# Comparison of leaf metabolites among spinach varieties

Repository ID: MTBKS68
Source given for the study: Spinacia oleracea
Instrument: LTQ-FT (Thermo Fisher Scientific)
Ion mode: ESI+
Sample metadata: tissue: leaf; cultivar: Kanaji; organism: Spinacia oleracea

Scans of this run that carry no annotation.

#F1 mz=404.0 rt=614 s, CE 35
308.1 | 100
385.2 | 7
328.9 | 7
212.2 | 5

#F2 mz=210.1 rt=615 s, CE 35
193.1 | 100
192.5 | 16
175.1 | 7

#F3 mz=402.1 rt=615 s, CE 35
385.0 | 100
384.2 | 97
358.2 | 48
347.8 | 43
278.0 | 39
240.3 | 26
285.9 | 26
321.3 | 22
367.1 | 19
145.1 | 19

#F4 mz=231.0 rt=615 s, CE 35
213.2 | 100
187.1 | 45
214.2 | 28
199.2 | 23
132.0 | 21
186.0 | 19
143.0 | 17
185.3 | 15
184.6 | 14
202.6 | 13

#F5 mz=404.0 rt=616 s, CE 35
308.0 | 100
385.3 | 10
328.9 | 6
319.1 | 4

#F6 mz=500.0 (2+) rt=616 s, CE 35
403.6 | 100
628.1 | 67
656.0 | 66
463.1 | 44
230.4 | 38
371.2 | 33
426.7 | 32
482.1 | 27
341.8 | 27
435.2 | 24

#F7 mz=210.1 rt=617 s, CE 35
192.9 | 100
175.0 | 6

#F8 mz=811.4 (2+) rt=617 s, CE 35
737.1 | 100
680.2 | 55
736.4 | 30
788.4 | 24
1165.5 | 19
666.2 | 17
681.1 | 15
722.7 | 11
1164.5 | 11
793.9 | 9

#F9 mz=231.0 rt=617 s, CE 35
212.1 | 100
213.2 | 88
214.0 | 67
187.2 | 54
189.0 | 39
116.2 | 27
109.3 | 25
207.9 | 24
185.1 | 23
132.4 | 21

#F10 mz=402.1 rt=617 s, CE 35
358.9 | 100
291.1 | 67
383.9 | 57
385.2 | 53
175.2 | 36
152.2 | 32
286.1 | 29
392.9 | 29
357.7 | 29
187.2 | 24

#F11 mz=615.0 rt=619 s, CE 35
423.0 | 100
404.9 | 12

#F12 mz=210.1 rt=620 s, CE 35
192.9 | 100
175.1 | 6

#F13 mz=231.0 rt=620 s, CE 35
186.9 | 100
213.1 | 75
185.2 | 40
189.6 | 34
208.3 | 30
199.1 | 28
129.2 | 27
203.2 | 25
222.2 | 20
146.1 | 18

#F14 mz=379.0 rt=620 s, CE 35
310.9 | 100
309.9 | 32

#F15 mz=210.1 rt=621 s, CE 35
193.0 | 100
175.1 | 6

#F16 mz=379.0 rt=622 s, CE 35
311.0 | 100
310.0 | 31

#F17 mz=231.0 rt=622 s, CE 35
213.2 | 100
187.0 | 56
212.2 | 55
185.1 | 51
129.2 | 44
186.1 | 33
199.0 | 33
214.0 | 27
184.1 | 26
143.3 | 25

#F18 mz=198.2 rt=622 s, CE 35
181.0 | 100
152.3 | 39
97.3 | 4

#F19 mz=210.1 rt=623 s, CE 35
192.9 | 100
175.0 | 5

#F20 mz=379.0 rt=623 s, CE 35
311.0 | 100
310.0 | 34

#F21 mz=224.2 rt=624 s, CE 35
207.1 | 100
183.1 | 13
178.2 | 11
196.3 | 10
206.1 | 9
165.3 | 6
208.1 | 4

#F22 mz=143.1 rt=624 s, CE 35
125.2 | 100
97.2 | 6
102.2 | 5
115.3 | 5
122.7 | 4

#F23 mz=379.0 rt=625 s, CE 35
311.0 | 100
310.1 | 40

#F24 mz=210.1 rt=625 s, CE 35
192.9 | 100
175.1 | 5

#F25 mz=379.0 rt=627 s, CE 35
311.0 | 100
310.2 | 42

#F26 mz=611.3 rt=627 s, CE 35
450.3 | 100
399.3 | 69
449.2 | 63
398.3 | 60
579.3 | 40
397.4 | 38
448.1 | 18
438.1 | 16
195.1 | 16
196.2 | 12

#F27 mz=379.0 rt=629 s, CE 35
311.0 | 100
310.0 | 31

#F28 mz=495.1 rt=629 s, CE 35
449.0 | 100
314.5 | 91
415.0 | 88
361.3 | 81
356.0 | 68
477.0 | 59
397.1 | 46
365.0 | 42
333.1 | 39
360.1 | 35

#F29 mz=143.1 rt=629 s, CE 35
125.2 | 100
102.2 | 5
97.3 | 5

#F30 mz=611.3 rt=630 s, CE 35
450.1 | 100
399.2 | 88
398.2 | 68
449.1 | 63
579.1 | 47
397.2 | 36
448.2 | 18
195.1 | 14
438.3 | 13
367.3 | 11

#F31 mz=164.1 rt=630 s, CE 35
133.1 | 100
118.2 | 41
116.2 | 6

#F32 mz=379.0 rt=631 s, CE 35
311.0 | 100
310.0 | 31

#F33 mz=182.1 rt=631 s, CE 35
165.1 | 100
136.2 | 26

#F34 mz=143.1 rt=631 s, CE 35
125.2 | 100
122.3 | 10
102.2 | 10
97.3 | 7
115.3 | 5

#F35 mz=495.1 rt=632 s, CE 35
333.0 | 100
389.2 | 77
406.4 | 77
270.2 | 56
468.3 | 44
305.3 | 39
449.1 | 38
422.0 | 38
405.2 | 37
448.3 | 34

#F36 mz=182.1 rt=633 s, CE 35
165.1 | 100
136.2 | 25

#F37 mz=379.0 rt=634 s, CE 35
310.9 | 100
310.1 | 40

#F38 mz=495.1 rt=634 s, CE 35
476.8 | 100
302.1 | 89
397.0 | 81
402.8 | 68
247.0 | 66
308.0 | 50
363.1 | 38
303.3 | 37
335.2 | 35
297.9 | 33

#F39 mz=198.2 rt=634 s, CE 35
97.3 | 100
83.3 | 86
180.1 | 81
181.2 | 75
107.2 | 60
95.3 | 49
81.2 | 48
121.2 | 43
93.3 | 43
111.3 | 40

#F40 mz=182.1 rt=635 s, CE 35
165.1 | 100
136.2 | 28

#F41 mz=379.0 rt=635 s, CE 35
311.0 | 100
310.0 | 31

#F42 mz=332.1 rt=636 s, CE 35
314.2 | 100
170.2 | 7
152.3 | 7

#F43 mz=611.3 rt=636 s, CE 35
450.3 | 100
399.2 | 95
398.2 | 82
449.2 | 78
579.4 | 45
397.2 | 37
448.3 | 25
438.1 | 18
366.3 | 15
437.2 | 13

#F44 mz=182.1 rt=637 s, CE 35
165.1 | 100
136.3 | 26

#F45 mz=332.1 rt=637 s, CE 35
314.1 | 100
170.2 | 9
152.1 | 7

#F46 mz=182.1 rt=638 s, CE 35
165.2 | 100
136.2 | 27

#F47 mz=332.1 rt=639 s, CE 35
314.1 | 100
170.3 | 8
152.3 | 7

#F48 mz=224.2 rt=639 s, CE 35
207.0 | 100
183.2 | 83
165.1 | 33
178.1 | 31
208.2 | 23
196.3 | 14
182.4 | 12
215.0 | 9
139.6 | 8
201.1 | 6

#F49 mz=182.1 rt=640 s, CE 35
165.1 | 100
136.2 | 28

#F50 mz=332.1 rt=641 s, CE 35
314.1 | 100
170.2 | 8
152.2 | 7

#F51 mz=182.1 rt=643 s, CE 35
165.1 | 100
136.2 | 26

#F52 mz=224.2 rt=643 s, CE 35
207.1 | 100
183.0 | 98
196.2 | 31
206.2 | 30
178.1 | 20
208.0 | 13
165.2 | 12
215.4 | 12
179.9 | 8
200.9 | 8

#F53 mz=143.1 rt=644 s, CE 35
125.2 | 100
102.3 | 7
122.8 | 6
122.1 | 4

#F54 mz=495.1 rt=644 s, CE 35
415.4 | 100
431.1 | 67
476.5 | 56
391.5 | 54
405.1 | 52
361.0 | 48
394.8 | 44
254.5 | 39
308.3 | 38
419.9 | 36

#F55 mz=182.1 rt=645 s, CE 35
165.1 | 100
136.2 | 26

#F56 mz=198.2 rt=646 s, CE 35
83.3 | 100
180.1 | 85
97.3 | 73
121.3 | 47
93.4 | 41
107.3 | 41
100.3 | 40
81.3 | 39
95.3 | 37
111.3 | 35

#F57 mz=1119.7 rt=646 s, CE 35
1101.8 | 100
665.3 | 81
929.4 | 27

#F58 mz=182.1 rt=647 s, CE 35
165.1 | 100
136.2 | 26

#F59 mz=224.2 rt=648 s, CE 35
207.1 | 100
183.1 | 77
206.2 | 54
178.2 | 52
196.1 | 41
165.2 | 35
208.0 | 20
214.9 | 18
188.4 | 13
189.1 | 12

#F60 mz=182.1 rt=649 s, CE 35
165.1 | 100
136.2 | 26

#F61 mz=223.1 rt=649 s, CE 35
207.2 | 100
205.1 | 59
152.3 | 38
177.1 | 32
195.1 | 30
153.2 | 28
209.2 | 17
137.2 | 12
182.2 | 9
159.3 | 9

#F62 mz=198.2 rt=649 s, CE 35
180.1 | 100
97.2 | 80
83.3 | 78
107.2 | 51
81.3 | 50
121.3 | 50
95.3 | 42
93.3 | 41
69.4 | 31
181.2 | 29

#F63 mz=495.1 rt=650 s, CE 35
366.2 | 100
267.1 | 85
431.6 | 68
453.6 | 53
477.1 | 48
297.8 | 48
449.1 | 46
460.7 | 43
360.9 | 36
405.4 | 35

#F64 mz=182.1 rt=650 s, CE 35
165.1 | 100
136.3 | 27

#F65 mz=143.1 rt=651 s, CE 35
125.2 | 100
122.4 | 7
97.2 | 5

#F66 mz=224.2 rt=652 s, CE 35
207.2 | 100
178.1 | 59
183.1 | 56
165.1 | 26
196.2 | 23
206.2 | 19
208.1 | 16
200.8 | 9
204.0 | 9
154.3 | 6

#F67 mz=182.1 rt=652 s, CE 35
165.2 | 100
136.2 | 22

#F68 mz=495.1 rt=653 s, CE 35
477.1 | 100
366.1 | 95
423.3 | 68
365.0 | 59
404.8 | 55
348.0 | 50
383.9 | 47
467.9 | 42
314.0 | 41
153.2 | 40

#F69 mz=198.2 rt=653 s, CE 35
180.1 | 100
97.3 | 95
83.3 | 76
107.1 | 56
93.3 | 52
121.2 | 51
81.3 | 44
95.3 | 42
69.3 | 40
114.3 | 30

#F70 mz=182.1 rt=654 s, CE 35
165.2 | 100
136.3 | 28

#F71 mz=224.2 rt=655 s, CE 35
207.1 | 100
183.0 | 95
178.2 | 37
206.1 | 34
165.2 | 26
196.0 | 20
208.2 | 11
210.1 | 10
121.2 | 8
215.6 | 8

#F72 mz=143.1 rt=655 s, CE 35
125.1 | 100
97.3 | 5
102.1 | 5
115.1 | 5

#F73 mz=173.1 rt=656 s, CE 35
155.2 | 100
145.3 | 47
127.2 | 40
131.4 | 34
156.2 | 34
164.2 | 34
132.2 | 24
150.2 | 22
130.5 | 21
143.0 | 16

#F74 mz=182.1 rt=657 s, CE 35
165.1 | 100
136.2 | 26

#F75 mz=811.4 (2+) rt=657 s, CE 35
736.7 | 100
680.1 | 53
737.4 | 21
788.7 | 16
1165.5 | 15
722.7 | 15
680.9 | 13
1164.5 | 12
666.6 | 11
1222.5 | 9

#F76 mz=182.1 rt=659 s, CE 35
165.1 | 100
136.2 | 25

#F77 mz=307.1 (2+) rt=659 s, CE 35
355.0 | 100
130.2 | 92
298.6 | 92
484.0 | 63
275.7 | 45
269.6 | 36
242.7 | 35
538.1 | 19
409.1 | 14
299.2 | 7

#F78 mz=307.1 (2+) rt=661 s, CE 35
355.1 | 100
298.6 | 79
130.2 | 74
484.1 | 45
275.7 | 39
269.8 | 32
242.7 | 23
409.0 | 13
538.1 | 11
485.3 | 6

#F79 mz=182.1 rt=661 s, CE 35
165.1 | 100
136.2 | 25

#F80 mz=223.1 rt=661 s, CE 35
152.3 | 100
207.1 | 96
153.2 | 46
205.1 | 41
177.0 | 36
195.1 | 23
159.1 | 17
151.6 | 14
138.3 | 11
137.5 | 8

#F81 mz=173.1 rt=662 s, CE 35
155.1 | 100
131.2 | 83
127.2 | 64
145.3 | 64
156.3 | 62
132.2 | 59
117.2 | 32
130.4 | 27
59.2 | 20
164.4 | 17

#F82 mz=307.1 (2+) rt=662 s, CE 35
355.1 | 100
298.5 | 98
130.2 | 79
484.0 | 60
275.6 | 54
269.6 | 32
242.7 | 27
538.1 | 15
409.1 | 13
299.2 | 9

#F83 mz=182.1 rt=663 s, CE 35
165.1 | 100
136.3 | 25

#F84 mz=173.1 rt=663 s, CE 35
155.2 | 100
145.3 | 95
127.1 | 81
132.3 | 39
156.3 | 35
117.1 | 35
164.3 | 31
131.5 | 30
130.4 | 30
59.5 | 22

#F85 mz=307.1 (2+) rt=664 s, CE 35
298.6 | 100
130.2 | 89
355.0 | 85
275.6 | 45
484.1 | 44
242.7 | 34
269.6 | 28
409.1 | 13
538.1 | 11
356.1 | 9

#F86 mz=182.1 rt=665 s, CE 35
165.1 | 100
136.2 | 26

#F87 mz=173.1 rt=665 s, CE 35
155.1 | 100
145.3 | 79
127.3 | 52
132.2 | 43
131.3 | 42
156.3 | 30
164.3 | 23
59.5 | 22
150.2 | 20
130.3 | 17

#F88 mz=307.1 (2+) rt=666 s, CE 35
355.2 | 100
130.2 | 93
298.5 | 88
484.1 | 58
275.7 | 49
269.6 | 40
242.8 | 29
409.1 | 14
538.1 | 13
356.2 | 7

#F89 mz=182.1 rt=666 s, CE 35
165.1 | 100
136.2 | 26

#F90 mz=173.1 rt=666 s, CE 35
155.2 | 100
145.1 | 69
156.1 | 56
164.2 | 46
127.1 | 44
131.2 | 30
132.3 | 27
59.3 | 21
117.2 | 20
150.1 | 12

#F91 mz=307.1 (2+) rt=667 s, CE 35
355.1 | 100
298.7 | 97
130.2 | 88
484.1 | 61
275.7 | 48
269.6 | 39
242.6 | 29
409.1 | 13
538.2 | 12
356.2 | 10

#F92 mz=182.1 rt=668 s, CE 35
165.2 | 100
136.2 | 26

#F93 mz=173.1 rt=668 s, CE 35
155.1 | 100
164.3 | 64
145.1 | 61
127.2 | 49
132.1 | 37
131.4 | 35
117.3 | 30
156.1 | 29
143.1 | 17
130.3 | 17

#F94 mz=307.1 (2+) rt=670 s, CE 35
355.1 | 100
130.2 | 90
298.5 | 86
484.1 | 64
275.6 | 45
269.7 | 38
242.7 | 32
409.1 | 17
538.1 | 14
299.2 | 12

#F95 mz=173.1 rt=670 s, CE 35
155.2 | 100
127.2 | 58
163.9 | 54
129.1 | 31
131.2 | 30
132.3 | 30
156.2 | 28
145.3 | 27
150.9 | 24
128.1 | 22

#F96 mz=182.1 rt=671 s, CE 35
165.1 | 100
136.2 | 25

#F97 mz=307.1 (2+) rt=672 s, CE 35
355.1 | 100
298.5 | 96
130.2 | 91
275.7 | 55
484.1 | 55
269.6 | 33
242.6 | 30
409.1 | 13
538.0 | 13
299.2 | 9

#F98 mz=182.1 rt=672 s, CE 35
165.1 | 100
136.2 | 25

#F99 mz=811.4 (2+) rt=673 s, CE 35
736.7 | 100
680.1 | 50
737.4 | 36
788.5 | 20
680.9 | 18
1165.5 | 16
666.2 | 16
1222.6 | 14
722.7 | 12
1164.4 | 10

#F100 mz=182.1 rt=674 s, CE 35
165.2 | 100
136.2 | 26
